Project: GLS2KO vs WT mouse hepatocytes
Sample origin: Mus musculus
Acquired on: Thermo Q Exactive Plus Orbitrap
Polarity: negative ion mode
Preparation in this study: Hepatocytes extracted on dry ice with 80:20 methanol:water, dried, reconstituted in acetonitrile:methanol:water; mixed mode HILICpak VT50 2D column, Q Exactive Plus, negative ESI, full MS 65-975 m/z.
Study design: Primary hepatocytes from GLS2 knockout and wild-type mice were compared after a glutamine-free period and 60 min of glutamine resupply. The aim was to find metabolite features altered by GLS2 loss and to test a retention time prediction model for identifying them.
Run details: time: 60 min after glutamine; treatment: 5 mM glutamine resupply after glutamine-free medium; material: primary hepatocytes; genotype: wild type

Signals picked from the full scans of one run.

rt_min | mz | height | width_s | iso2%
34.58 | 116.0356 | 7.0e4 | 32 | -
34.62 | 127.0511 | 1.1e5 | 8 | -
34.63 | 146.9615 | 5.5e4 | 141 | -
34.75 | 91.0039 | 1.8e5 | 53 | -
34.85 | 83.0253 | 4.3e4 | 42 | -
34.92 | 116.0356 | 5.6e4 | 75 | -
35.08 | 126.7591 | 6.0e4 | 12 | -
35.20 | 742.0732 | 7.3e4 | 10 | 6
35.33 | 606.0767 | 6.9e4 | 22 | -
35.46 | 102.0199 | 3.9e4 | 4 | -
35.61 | 172.9584 | 5.7e4 | 16 | -
35.81 | 91.0039 | 1.1e5 | 8 | -
35.91 | 91.0039 | 9.7e4 | 4 | -
35.91 | 127.0512 | 6.9e4 | 4 | -
35.98 | 173.0072 | 1.8e5 | 426 | -
36.12 | 116.0357 | 5.2e4 | 44 | -
36.13 | 91.0039 | 1.1e5 | 14 | -
36.13 | 318.7384 | 1.1e5 | 61 | -
36.20 | 126.7591 | 4.2e4 | 10 | -
36.31 | 172.9584 | 6.5e4 | 37 | -
36.32 | 91.0039 | 1.0e5 | 10 | -
36.38 | 184.9862 | 2.6e5 | 17 | 1
36.38 | 206.9682 | 7.4e4 | 16 | -
36.39 | 96.9699 | 3.7e4 | 31 | -
36.41 | 91.0039 | 1.0e5 | 8 | -
36.43 | 127.0512 | 4.3e4 | 18 | -
36.45 | 126.7590 | 4.1e4 | 13 | -
36.54 | 91.0040 | 9.5e4 | 5 | -
36.59 | 172.9584 | 4.8e4 | 5 | -
36.64 | 91.0039 | 1.2e5 | 6 | -
36.73 | 91.0039 | 1.2e5 | 34 | -
36.80 | 565.0506 | 4.1e4 | 24 | 5
37.10 | 126.7590 | 4.4e4 | 10 | -
37.16 | 172.9584 | 5.8e4 | 36 | -
37.19 | 127.0514 | 4.1e4 | 4 | -
37.26 | 172.9583 | 5.6e4 | 5 | -
37.30 | 72.9933 | 4.8e4 | 339 | -
37.35 | 127.0511 | 5.1e4 | 7 | -
37.40 | 126.7592 | 6.0e4 | 7 | -
37.40 | 172.9584 | 5.1e4 | 6 | -
